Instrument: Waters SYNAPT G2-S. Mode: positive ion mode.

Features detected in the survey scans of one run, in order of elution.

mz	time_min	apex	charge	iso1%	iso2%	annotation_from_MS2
616.323	13.72	5.6e2	-	-	-
922.770	13.72	5.0e2	-	-	-
629.477	13.72	5.0e2	-	-	-
601.476	13.72	5.0e2	-	-	-
171.149	13.72	4.9e2	-	-	-
703.544	13.72	4.5e2	-	-	-
832.509	13.75	1.6e3	-	-	-
615.496	13.75	1.2e3	-	-	-
614.484	13.75	9.4e2	-	-	-
837.557	13.75	7.5e2	-	-	-
963.806	13.75	6.7e2	-	-	-
795.509	13.75	6.2e2	-	-	-
617.513	13.75	6.1e2	-	-	-
697.581	13.75	6.1e2	-	-	-
256.263	13.75	5.5e2	-	-	-
871.737	13.75	5.2e2	-	-	-
768.661	13.75	5.1e2	-	-	-
342.309	13.75	4.3e2	-	-	-
605.544	13.81	7.1e2	-	-	-
579.531	13.81	6.7e2	-	-	-
526.433	13.81	6.1e2	-	-	-
772.612	13.81	6.0e2	-	-	-
527.388	13.81	6.0e2	-	-	-
737.520	13.81	5.6e2	-	-	-
740.640	13.81	5.1e2	1	67	-
345.246	13.81	4.4e2	-	-	-
625.364	13.84	5.2e3	1	39	-
647.346	13.84	2.5e3	1	31	-
911.729	13.84	1.0e3	1	53	-
787.578	13.84	6.9e2	-	-	-
615.519	13.84	6.9e2	-	-	-
950.800	13.84	6.8e2	-	-	-
591.498	13.84	5.9e2	-	-	-
299.258	13.84	5.2e2	-	-	-
937.752	13.84	4.5e2	-	-	-
929.733	13.88	9.7e2	-	-	-
834.522	13.88	8.7e2	-	-	-
637.518	13.88	6.7e2	-	-	-
848.480	13.88	5.2e2	-	-	-
795.524	13.88	4.3e2	-	-	-
899.692	13.88	4.3e2	-	-	-
760.519	13.88	4.3e2	-	-	-
441.296	13.88	4.3e2	-	-	-
738.506	13.88	4.2e2	-	-	-
329.253	13.88	4.2e2	-	-	-
421.351	13.88	3.8e2	-	-	-
885.532	13.91	1.5e3	-	-	-
653.544	13.91	9.3e2	-	-	-
879.494	13.91	7.5e2	-	-	-
400.379	13.91	6.7e2	-	-	-
491.373	13.91	5.4e2	-	-	-
657.506	13.91	4.2e2	-	-	-
887.562	13.94	8.7e2	-	-	-
384.334	13.94	8.7e2	-	-	-
943.700	13.94	6.7e2	-	-	-
772.603	13.94	4.9e2	-	-	-
343.231	13.94	4.6e2	-	-	-
797.623	13.94	4.3e2	-	-	-
945.786	13.94	3.9e2	-	-	-
952.820	13.94	3.7e2	-	-	-
162.064	13.98	1.4e3	-	-	-
833.511	13.98	9.9e2	-	-	-
337.275	13.98	9.8e2	-	-	-
896.533	13.98	9.0e2	1	41	-
505.390	13.98	7.5e2	-	-	-
282.280	13.98	6.6e2	-	-	-
640.537	13.98	6.2e2	-	-	-
616.501	13.98	5.8e2	-	-	-
605.553	13.98	3.7e2	-	-	-
607.354	14.03	3.1e3	1	50	-
549.488	14.03	3.1e3	-	-	-
629.336	14.03	2.5e3	1	32	-
270.279	14.03	1.9e3	-	-	-
874.494	14.03	1.3e3	-	-	-
786.524	14.03	9.7e2	-	-	-
771.509	14.03	7.0e2	-	-	-
611.539	14.03	6.9e2	-	-	-
241.235	14.03	6.9e2	-	-	-
604.497	14.03	5.8e2	-	-	-
724.607	14.03	5.8e2	-	-	-
281.247	14.03	5.6e2	-	-	-
932.532	14.03	5.1e2	-	-	-
820.502	14.03	5.1e2	-	-	-
548.540	14.03	4.4e2	-	-	-
252.195	14.03	3.9e2	-	-	-
627.534	14.07	3.5e4	-	-	-
910.548	14.07	2.9e3	1	48	18
885.544	14.07	2.6e3	-	-	-
696.576	14.07	1.4e3	-	-	-
926.520	14.07	1.2e3	1	44	-
900.502	14.07	9.5e2	-	-	-
794.683	14.07	7.6e2	1	66	-
886.515	14.07	5.8e2	-	-	-
556.441	14.07	5.6e2	-	-	-
903.500	14.07	5.4e2	-	-	-
965.803	14.07	5.2e2	-	-	-
650.517	14.07	5.2e2	-	-	-
656.506	14.07	4.2e2	-	-	-
870.519	14.07	3.7e2	-	-	-
575.504	14.10	6.9e4	1	36	15
601.519	14.10	4.9e4	1	39	15
613.519	14.10	7.8e3	1	41	13
629.545	14.10	6.2e3	-	-	-
907.530	14.10	6.1e3	-	-	-
881.515	14.10	4.0e3	1	49	-
859.526	14.10	2.2e3	1	34	-
895.529	14.10	1.5e3	-	-	-
589.518	14.10	1.2e3	1	53	-
639.537	14.10	9.1e2	-	-	-
905.510	14.10	9.0e2	1	41	-
612.546	14.10	5.9e2	-	-	-
822.534	14.10	4.7e2	-	-	-
639.500	14.10	4.6e2	-	-	-
880.591	14.10	4.5e2	-	-	-
896.475	14.10	4.2e2	-	-	-
883.530	14.13	7.1e3	1	58	-
493.389	14.13	1.6e3	1	44	-
897.488	14.13	1.1e3	1	74	-
611.535	14.13	7.1e2	-	-	-
795.512	14.13	6.8e2	-	-	-
494.390	14.13	6.0e2	-	-	-
875.502	14.13	5.8e2	-	-	-
575.468	14.13	5.5e2	-	-	-
869.723	14.13	4.9e2	-	-	-
368.426	14.13	4.8e2	-	-	-
815.569	14.13	4.6e2	-	-	-
443.337	14.13	4.4e2	-	-	-
697.481	14.13	3.8e2	-	-	-
654.547	14.13	3.8e2	-	-	-
766.655	14.17	3.0e3	1	55	-
873.488	14.17	2.8e3	-	-	-
383.331	14.17	2.8e3	-	-	-
899.504	14.17	2.4e3	1	39	20
923.504	14.17	2.0e3	1	58	106
341.305	14.17	1.8e3	-	-	-
467.373	14.17	1.6e3	-	-	-
886.548	14.17	1.1e3	-	-	-
927.521	14.17	9.9e2	-	-	-
563.504	14.17	7.8e2	-	-	-
588.510	14.17	7.7e2	-	-	-
479.373	14.17	6.3e2	-	-	-
631.493	14.17	6.2e2	-	-	-
269.227	14.17	5.8e2	-	-	-
883.700	14.17	5.2e2	-	-	-
701.532	14.17	5.1e2	-	-	-
792.571	14.17	4.8e2	-	-	-
604.602	14.17	4.2e2	-	-	-
869.518	14.17	4.0e2	-	-	-
628.537	14.20	1.4e4	-	-	-
857.515	14.20	8.0e3	1	61	-	C43H79O13P [M+Na]+
909.544	14.20	6.6e3	-	-	-
537.488	14.20	2.1e3	1	41	-
770.497	14.20	1.1e3	-	-	-
760.510	14.20	7.5e2	-	-	-
787.526	14.20	6.4e2	-	-	-
875.492	14.20	6.0e2	-	-	-
340.293	14.20	5.5e2	-	-	-
789.610	14.20	5.1e2	-	-	-
786.474	14.20	4.7e2	-	-	-
519.405	14.20	4.2e2	-	-	-
651.534	14.26	5.6e3	1	52	-
908.533	14.26	3.0e3	-	-	-
630.551	14.26	1.9e3	-	-	-
927.723	14.26	1.7e3	1	53	-
430.390	14.26	1.0e3	-	-	-
611.542	14.26	8.4e2	-	-	-
909.713	14.26	8.1e2	1	51	-
964.801	14.26	7.1e2	-	-	-
792.677	14.26	6.8e2	1	78	-
834.531	14.26	5.9e2	-	-	-
613.482	14.26	5.9e2	-	-	-
911.505	14.26	5.4e2	-	-	-
930.515	14.26	4.6e2	-	-	-
343.229	14.26	4.2e2	-	-	-
585.524	14.26	4.1e2	-	-	-
552.504	14.26	4.0e2	-	-	-
953.751	14.26	4.0e2	-	-	-
609.525	14.26	4.0e2	-	-	-
769.498	14.29	2.9e3	1	35	-
792.670	14.29	8.6e2	1	61	-
798.527	14.29	8.6e2	-	-	-
953.735	14.29	7.0e2	-	-	-
943.715	14.29	7.0e2	-	-	-
933.544	14.29	6.5e2	1	63	-
590.526	14.29	5.8e2	-	-	-
885.716	14.29	5.7e2	1	49	-
787.479	14.29	5.6e2	-	-	-
468.376	14.29	5.2e2	-	-	-
482.404	14.29	5.0e2	-	-	-
906.598	14.29	3.9e2	1	80	-
836.543	14.33	4.4e3	1	51	15
931.527	14.33	1.0e3	-	-	-
772.615	14.33	8.4e2	-	-	-
928.738	14.33	8.0e2	1	71	-
887.731	14.33	6.5e2	-	-	-
737.514	14.33	6.4e2	-	-	-
923.485	14.33	4.7e2	-	-	-
791.486	14.33	4.4e2	-	-	-
793.492	14.33	4.0e2	-	-	-
641.517	14.33	3.9e2	-	-	-
